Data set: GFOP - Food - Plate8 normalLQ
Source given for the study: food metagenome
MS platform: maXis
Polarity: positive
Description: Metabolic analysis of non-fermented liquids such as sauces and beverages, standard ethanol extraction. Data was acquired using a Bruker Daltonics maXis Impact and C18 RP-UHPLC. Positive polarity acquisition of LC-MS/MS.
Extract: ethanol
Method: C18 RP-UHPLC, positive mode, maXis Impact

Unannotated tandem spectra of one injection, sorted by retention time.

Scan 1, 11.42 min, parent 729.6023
mz=729.6024 intensity=100

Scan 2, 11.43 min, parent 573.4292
mz=563.3899 intensity=1
mz=571.4673 intensity=1
mz=573.4291 intensity=100

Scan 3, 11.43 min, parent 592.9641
mz=89.0627 intensity=84
mz=177.1177 intensity=42
mz=257.2535 intensity=57
mz=285.2843 intensity=50
mz=289.1705 intensity=32
mz=315.2949 intensity=40
mz=389.2594 intensity=28
mz=447.3057 intensity=33
mz=505.3489 intensity=40
mz=563.3911 intensity=100

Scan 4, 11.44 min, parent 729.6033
mz=729.6038 intensity=100

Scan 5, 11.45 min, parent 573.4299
mz=571.4680 intensity=1
mz=573.4301 intensity=100

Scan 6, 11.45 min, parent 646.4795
mz=643.5288 intensity=1
mz=644.5328 intensity=1
mz=646.4790 intensity=100

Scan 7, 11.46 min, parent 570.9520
mz=85.1042 intensity=25
mz=89.0628 intensity=27
mz=197.2328 intensity=49
mz=329.3155 intensity=59
mz=331.2166 intensity=26
mz=389.2586 intensity=44
mz=447.3043 intensity=31
mz=505.3470 intensity=39
mz=563.3887 intensity=100
mz=564.3958 intensity=25

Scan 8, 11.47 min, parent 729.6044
mz=729.6044 intensity=100
mz=729.9647 intensity=1

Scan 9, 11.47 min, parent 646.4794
mz=643.5296 intensity=1
mz=646.4794 intensity=100

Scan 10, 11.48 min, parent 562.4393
mz=85.1040 intensity=64
mz=89.0629 intensity=72
mz=117.0943 intensity=58
mz=133.0884 intensity=60
mz=197.2315 intensity=100
mz=329.3141 intensity=93
mz=331.2181 intensity=78
mz=445.2885 intensity=55
mz=467.3791 intensity=57
mz=559.4504 intensity=60

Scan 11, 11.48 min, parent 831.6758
mz=831.6749 intensity=100

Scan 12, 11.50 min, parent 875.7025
mz=875.7029 intensity=100

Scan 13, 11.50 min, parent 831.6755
mz=831.6750 intensity=100

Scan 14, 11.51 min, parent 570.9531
mz=85.1048 intensity=32
mz=117.0936 intensity=23
mz=127.1506 intensity=24
mz=175.1380 intensity=24
mz=197.2330 intensity=29
mz=329.3147 intensity=69
mz=447.3000 intensity=27
mz=505.3491 intensity=32
mz=563.3913 intensity=100
mz=564.3900 intensity=29

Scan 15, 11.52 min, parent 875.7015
mz=875.7021 intensity=100

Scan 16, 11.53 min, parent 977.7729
mz=977.7720 intensity=100

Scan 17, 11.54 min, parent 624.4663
mz=393.9837 intensity=1
mz=456.0023 intensity=1
mz=476.0065 intensity=1
mz=478.0004 intensity=2
mz=540.0187 intensity=4
mz=541.0269 intensity=1
mz=558.0303 intensity=2
mz=621.4345 intensity=1
mz=622.0443 intensity=45
mz=624.4652 intensity=100

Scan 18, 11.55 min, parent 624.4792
mz=285.2922 intensity=1
mz=476.0188 intensity=1
mz=478.0137 intensity=2
mz=540.0303 intensity=3
mz=558.0435 intensity=1
mz=621.4481 intensity=1
mz=622.0579 intensity=29
mz=624.4788 intensity=100

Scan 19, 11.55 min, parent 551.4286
mz=550.6610 intensity=1
mz=551.4276 intensity=100

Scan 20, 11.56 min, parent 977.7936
mz=977.7935 intensity=100

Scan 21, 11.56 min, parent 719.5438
mz=333.2065 intensity=2
mz=389.2261 intensity=1
mz=624.4795 intensity=1
mz=717.5843 intensity=10
mz=719.5437 intensity=100

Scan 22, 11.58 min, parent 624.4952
mz=478.0249 intensity=1
mz=540.0453 intensity=1
mz=621.4604 intensity=1
mz=622.0737 intensity=13
mz=624.4948 intensity=100

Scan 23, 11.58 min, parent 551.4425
mz=551.4422 intensity=100

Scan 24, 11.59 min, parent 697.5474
mz=89.0665 intensity=1
mz=133.0948 intensity=1
mz=177.1248 intensity=1
mz=271.2283 intensity=1
mz=327.2225 intensity=1
mz=697.5469 intensity=100

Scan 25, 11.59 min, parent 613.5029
mz=85.1081 intensity=38
mz=89.0669 intensity=92
mz=117.0991 intensity=27
mz=177.1250 intensity=39
mz=197.2412 intensity=33
mz=285.3003 intensity=100
mz=375.2636 intensity=26
mz=441.3488 intensity=28
mz=453.3874 intensity=49
mz=511.4325 intensity=27

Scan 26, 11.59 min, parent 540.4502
mz=85.1083 intensity=25
mz=89.0667 intensity=100
mz=131.1168 intensity=27
mz=147.1116 intensity=29
mz=285.2967 intensity=74
mz=343.2348 intensity=31
mz=343.3452 intensity=58
mz=401.2787 intensity=36
mz=459.3300 intensity=26
mz=481.4197 intensity=60

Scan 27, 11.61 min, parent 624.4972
mz=540.0469 intensity=1
mz=621.4658 intensity=1
mz=622.0753 intensity=8
mz=624.4971 intensity=100

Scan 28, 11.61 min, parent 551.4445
mz=551.4442 intensity=100

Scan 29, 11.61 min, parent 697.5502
mz=89.0674 intensity=1
mz=133.0957 intensity=2
mz=177.1257 intensity=1
mz=271.2280 intensity=1
mz=289.1837 intensity=1
mz=327.2264 intensity=2
mz=694.6682 intensity=1
mz=697.5493 intensity=100

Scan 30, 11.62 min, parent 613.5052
mz=89.0668 intensity=100
mz=131.1159 intensity=38
mz=177.1255 intensity=71
mz=257.2680 intensity=36
mz=285.2983 intensity=99
mz=286.3043 intensity=35
mz=315.3112 intensity=33
mz=373.2478 intensity=30
mz=453.3891 intensity=63
mz=529.4482 intensity=44

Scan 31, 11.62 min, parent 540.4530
mz=85.1079 intensity=28
mz=89.0671 intensity=100
mz=131.1154 intensity=28
mz=285.2998 intensity=53
mz=343.3452 intensity=46
mz=345.2473 intensity=30
mz=401.2806 intensity=24
mz=403.3003 intensity=28
mz=459.3246 intensity=27
mz=481.4241 intensity=30

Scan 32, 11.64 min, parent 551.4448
mz=195.1369 intensity=1
mz=551.4451 intensity=100

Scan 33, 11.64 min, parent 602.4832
mz=601.5115 intensity=14
mz=602.4833 intensity=100

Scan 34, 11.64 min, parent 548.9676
mz=89.0669 intensity=58
mz=131.1158 intensity=19
mz=133.0962 intensity=41
mz=195.1371 intensity=100
mz=285.3017 intensity=28
mz=343.3459 intensity=27
mz=505.3716 intensity=33
mz=545.4140 intensity=22
mz=545.4731 intensity=27
mz=546.4113 intensity=25

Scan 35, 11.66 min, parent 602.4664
mz=601.4946 intensity=9
mz=602.4655 intensity=100

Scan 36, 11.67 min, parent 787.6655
mz=787.6653 intensity=100

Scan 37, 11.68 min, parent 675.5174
mz=673.5544 intensity=10
mz=675.5174 intensity=100

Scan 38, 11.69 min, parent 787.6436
mz=787.6439 intensity=100

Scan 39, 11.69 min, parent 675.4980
mz=249.1989 intensity=1
mz=673.5366 intensity=7
mz=675.4982 intensity=100

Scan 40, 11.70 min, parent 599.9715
mz=85.1041 intensity=34
mz=117.0937 intensity=56
mz=133.0890 intensity=36
mz=197.2292 intensity=72
mz=241.2595 intensity=56
mz=329.3092 intensity=100
mz=330.3193 intensity=37
mz=387.2459 intensity=34
mz=563.3875 intensity=96
mz=597.5209 intensity=78

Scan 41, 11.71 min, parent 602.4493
mz=601.4768 intensity=3
mz=602.4492 intensity=100

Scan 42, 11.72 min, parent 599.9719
mz=85.1039 intensity=36
mz=89.0615 intensity=36
mz=117.0931 intensity=35
mz=197.2305 intensity=70
mz=241.2573 intensity=43
mz=285.2848 intensity=37
mz=329.3112 intensity=100
mz=389.2567 intensity=35
mz=563.3877 intensity=76
mz=597.5204 intensity=39

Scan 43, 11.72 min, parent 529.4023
mz=527.4384 intensity=17
mz=529.4038 intensity=100

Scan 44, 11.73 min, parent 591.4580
mz=89.0621 intensity=14
mz=141.1649 intensity=13
mz=197.2309 intensity=20
mz=241.2567 intensity=13
mz=329.3128 intensity=27
mz=387.2393 intensity=12
mz=467.3804 intensity=14
mz=525.4233 intensity=14
mz=588.4648 intensity=100
mz=589.4634 intensity=29

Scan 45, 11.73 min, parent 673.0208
mz=249.2027 intensity=38
mz=285.2868 intensity=29
mz=329.3107 intensity=33
mz=602.4516 intensity=100
mz=602.9490 intensity=72
mz=603.4540 intensity=29
mz=669.4899 intensity=25
mz=670.9515 intensity=34
mz=671.2078 intensity=44
mz=671.4623 intensity=38

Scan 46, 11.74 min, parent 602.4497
mz=601.4783 intensity=4
mz=602.4494 intensity=100

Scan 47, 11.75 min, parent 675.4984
mz=673.5365 intensity=4
mz=675.4984 intensity=100

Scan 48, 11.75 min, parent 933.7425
mz=933.7417 intensity=100

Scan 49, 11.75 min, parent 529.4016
mz=527.4389 intensity=17
mz=529.4032 intensity=100

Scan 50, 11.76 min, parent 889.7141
mz=887.6231 intensity=1
mz=889.7138 intensity=100

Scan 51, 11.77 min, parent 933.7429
mz=933.7429 intensity=100

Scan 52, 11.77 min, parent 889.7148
mz=887.6274 intensity=1
mz=889.7159 intensity=100

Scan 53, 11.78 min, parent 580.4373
mz=563.3866 intensity=1
mz=580.4363 intensity=100

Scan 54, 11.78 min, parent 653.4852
mz=133.0877 intensity=1
mz=283.1796 intensity=1
mz=285.2858 intensity=1
mz=653.4856 intensity=100

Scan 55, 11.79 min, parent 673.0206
mz=89.0620 intensity=50
mz=169.2000 intensity=46
mz=249.1976 intensity=68
mz=329.3143 intensity=70
mz=602.4548 intensity=53
mz=602.9568 intensity=54
mz=621.4238 intensity=50
mz=670.9559 intensity=42
mz=671.2015 intensity=97
mz=671.4623 intensity=100

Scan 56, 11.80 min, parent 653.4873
mz=177.1181 intensity=1
mz=285.2862 intensity=1
mz=653.4872 intensity=100

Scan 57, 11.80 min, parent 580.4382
mz=579.5134 intensity=1
mz=580.3109 intensity=1
mz=580.4379 intensity=100

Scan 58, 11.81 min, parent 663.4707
mz=439.2145 intensity=28
mz=440.2191 intensity=8
mz=495.2788 intensity=100
mz=496.2823 intensity=32
mz=551.3423 intensity=81
mz=552.3462 intensity=29
mz=607.4065 intensity=50
mz=608.4097 intensity=23
mz=660.5267 intensity=8
mz=663.4699 intensity=23

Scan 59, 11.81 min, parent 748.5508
mz=495.2763 intensity=4
mz=551.3395 intensity=7
mz=552.3501 intensity=2
mz=607.4080 intensity=8
mz=608.4097 intensity=3
mz=663.4675 intensity=5
mz=744.6319 intensity=2
mz=745.6073 intensity=9
mz=746.6027 intensity=4
mz=748.5502 intensity=100

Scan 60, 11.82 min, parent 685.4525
mz=653.4858 intensity=1
mz=653.9909 intensity=1
mz=682.5056 intensity=1
mz=683.0085 intensity=1
mz=683.5583 intensity=2
mz=685.4529 intensity=100
